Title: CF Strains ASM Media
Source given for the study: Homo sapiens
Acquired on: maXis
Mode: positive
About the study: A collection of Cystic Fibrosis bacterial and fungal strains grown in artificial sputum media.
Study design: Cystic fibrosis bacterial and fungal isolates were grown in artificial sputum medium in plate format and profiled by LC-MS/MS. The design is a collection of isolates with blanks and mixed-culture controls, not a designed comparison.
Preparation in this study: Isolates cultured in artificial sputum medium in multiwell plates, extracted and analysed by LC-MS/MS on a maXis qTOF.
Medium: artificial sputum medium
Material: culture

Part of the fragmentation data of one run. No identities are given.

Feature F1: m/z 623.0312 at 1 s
Strong [above 20% of base peak]	393.9715 / 477.9889 / 540.0067 / 558.0190 / 623.0325
Weak [below 20%]	125.9935 / 186.9640 / 248.9766 / 268.9881 / 274.9387 / 287.9480 / 289.9419 / 290.9291 / 291.9413 / 292.9226 / 309.9456 / 311.9493 / 331.9561 / 333.9531 / 351.9570 / 352.9453 / 353.9494 / 371.9668 / 391.9746 / 395.9635 / 413.9810 / 415.9703 / 455.9849 / 457.0020 / 457.9811 / 475.9910 / 478.9845 / 495.9843 / 541.0041 / 559.0284 / 602.0195

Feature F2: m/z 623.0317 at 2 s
Strong [above 20% of base peak]	393.9693 / 413.9761 / 455.9897 / 475.9927 / 477.9891 / 540.0053 / 558.0156 / 623.0308
Weak [below 20%]	188.0125 / 191.9586 / 229.9267 / 245.9379 / 247.9283 / 269.9385 / 288.9315 / 289.9407 / 290.9264 / 291.9377 / 292.9212 / 311.9488 / 329.9560 / 331.9536 / 332.9953 / 333.9508 / 351.9579 / 353.9519 / 373.9658 / 395.9674 / 411.9829 / 415.9734 / 434.9628 / 457.9843 / 478.9912 / 493.9981 / 495.9956 / 541.0098

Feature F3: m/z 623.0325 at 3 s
Strong [above 20% of base peak]	415.9701 / 455.9873 / 477.9886 / 540.0056 / 558.0168 / 623.0319
Weak [below 20%]	86.0377 / 99.9963 / 125.9929 / 212.9160 / 245.9349 / 250.9068 / 267.9366 / 269.9372 / 290.9320 / 291.9406 / 311.9386 / 331.9537 / 334.9328 / 351.9648 / 352.9464 / 371.9655 / 373.9634 / 393.9706 / 395.9698 / 413.9778 / 416.9550 / 456.0875 / 456.9963 / 457.9849 / 475.9915 / 478.9851 / 494.0120 / 495.9920 / 541.0081 / 559.0264

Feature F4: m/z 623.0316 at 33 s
Strong [above 20% of base peak]	475.9911 / 477.9863 / 540.0059 / 558.0159 / 623.0306
Weak [below 20%]	113.0065 / 208.9655 / 245.9323 / 247.9910 / 248.9203 / 267.9507 / 269.9319 / 274.9332 / 289.9418 / 291.9383 / 309.9522 / 331.9559 / 336.9467 / 348.0882 / 351.9590 / 352.9463 / 353.9526 / 373.9707 / 388.1620 / 393.9717 / 395.9697 / 413.9749 / 414.9708 / 415.9735 / 416.9546 / 455.9871 / 520.0137 / 541.0046 / 543.6363 / 559.0224 / 602.0218

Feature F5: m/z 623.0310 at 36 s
Strong [above 20% of base peak]	393.9712 / 455.9870 / 475.9918 / 477.9891 / 540.0054 / 558.0135 / 623.0306
Weak [below 20%]	125.9902 / 168.0025 / 229.9226 / 268.9186 / 269.9365 / 274.9303 / 287.9460 / 289.9424 / 290.0089 / 290.9248 / 292.9250 / 331.9520 / 333.9460 / 334.9591 / 351.9584 / 353.9502 / 370.9485 / 373.9695 / 395.9724 / 413.9773 / 414.9621 / 415.9700 / 417.7856 / 457.9867 / 478.9830 / 495.9936 / 519.9922 / 541.0109 / 559.0191

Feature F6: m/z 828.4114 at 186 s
Strong [above 20% of base peak]	242.1521 / 488.1976 / 489.2005
Weak [below 20%]	86.0949 / 129.0653 / 131.1354 / 153.0590 / 197.1308 / 213.0812 / 244.0865 / 248.1542 / 268.1227 / 276.1169 / 285.0959 / 308.1599 / 313.1666 / 341.1473 / 353.1822 / 372.1000 / 381.1956 / 417.1245 / 426.0384 / 454.2179 / 471.2229 / 498.1701 / 562.2639 / 587.2613 / 588.2548 / 607.5032 / 617.7073 / 622.1370 / 680.1413 / 681.3591 / 810.3707 / 825.3217 / 828.4092

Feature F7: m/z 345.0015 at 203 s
Strong [above 20% of base peak]	193.0198 / 194.0244
Weak [below 20%]	91.0577 / 110.0696 / 120.0810 / 132.0440 / 134.0605 / 135.0775 / 148.0412 / 151.9640 / 162.0555 / 178.0874 / 180.0798 / 187.1475 / 195.0113 / 195.9880 / 196.0119 / 196.0982 / 200.0372 / 221.0668 / 225.9763 / 227.0594 / 231.0456 / 231.1181 / 243.0852 / 247.0278 / 256.0791 / 265.0537 / 266.0667 / 272.0509 / 280.2129 / 281.0944 / 284.0962 / 298.0200 / 300.0998 / 327.0646

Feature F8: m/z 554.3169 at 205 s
Strong [above 20% of base peak]	116.0687 / 120.0794 / 184.1033 / 199.1081 / 211.1425 / 217.1158 / 227.1037 / 228.1068 / 229.1169 / 229.1555 / 267.1256 / 325.1920 / 326.1664 / 327.1668 / 340.1867 / 341.1761 / 411.2569 / 439.2526 / 441.2363
Weak [below 20%]	86.1025 / 102.0522 / 126.0519 / 167.0815 / 183.1470 / 218.9203 / 239.1378 / 240.2822 / 306.1608 / 336.1647 / 344.1845 / 395.1645 / 422.2427 / 442.2483 / 498.2403 / 528.2341 / 554.3157

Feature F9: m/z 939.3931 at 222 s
Strong [above 20% of base peak]	271.1540 / 289.1643 / 452.2124
Weak [below 20%]	84.9477 / 109.0293 / 116.1471 / 127.0380 / 130.0607 / 143.0800 / 173.0423 / 201.1296 / 256.0887 / 273.1602 / 275.0526 / 284.1164 / 290.1700 / 300.1618 / 355.1706 / 381.1864 / 382.1894 / 383.3795 / 399.1995 / 402.1740 / 415.1913 / 416.1949 / 435.2093 / 451.2175 / 475.2570 / 480.2319 / 537.9922 / 543.2381 / 580.7198 / 632.0723 / 672.3660 / 800.3398 / 873.9886

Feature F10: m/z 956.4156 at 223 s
Strong [above 20% of base peak]	271.1543 / 289.1645 / 415.1935
Weak [below 20%]	127.1141 / 145.0490 / 163.0600 / 179.8906 / 238.0812 / 253.0708 / 253.1453 / 271.0879 / 290.1593 / 290.1830 / 309.1725 / 335.8261 / 357.0689 / 383.0878 / 399.1978 / 401.2100 / 405.1136 / 416.2032 / 417.2055 / 419.2218 / 433.2096 / 435.2216 / 451.2160 / 452.2244 / 489.3489 / 514.2026 / 548.0628 / 723.3849 / 724.2888 / 739.0159 / 761.3435 / 861.2766 / 922.0809

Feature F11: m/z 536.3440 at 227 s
Strong [above 20% of base peak]	183.1480 / 211.1429 / 308.1943
Weak [below 20%]	86.0983 / 95.0848 / 199.1163 / 200.0345 / 201.1212 / 217.2355 / 225.0660 / 229.1545 / 230.1574 / 248.1478 / 273.0914 / 288.1245 / 288.1684 / 291.0608 / 303.0550 / 308.1075 / 308.1389 / 309.1901 / 321.1208 / 323.1259 / 324.1701 / 357.0540 / 366.0116 / 373.1540 / 382.2363 / 386.8008 / 399.9648 / 408.9838 / 426.9907 / 439.3066 / 441.1125 / 449.0006 / 459.2093

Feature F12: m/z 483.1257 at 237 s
Strong [above 20% of base peak]	253.0590 / 254.0594
Weak [below 20%]	120.0789 / 121.1049 / 123.1148 / 123.8592 / 128.0532 / 130.0789 / 136.0821 / 177.0623 / 185.0892 / 193.0841 / 194.1241 / 197.1240 / 199.1106 / 206.0649 / 211.0917 / 227.0984 / 237.1130 / 237.1344 / 240.1068 / 252.1342 / 260.9115 / 273.0421 / 284.0829 / 286.1808 / 288.0941 / 302.1973 / 305.6940 / 307.1068 / 309.1131 / 339.0943 / 362.9602 / 363.2368 / 370.8381 / 438.2696
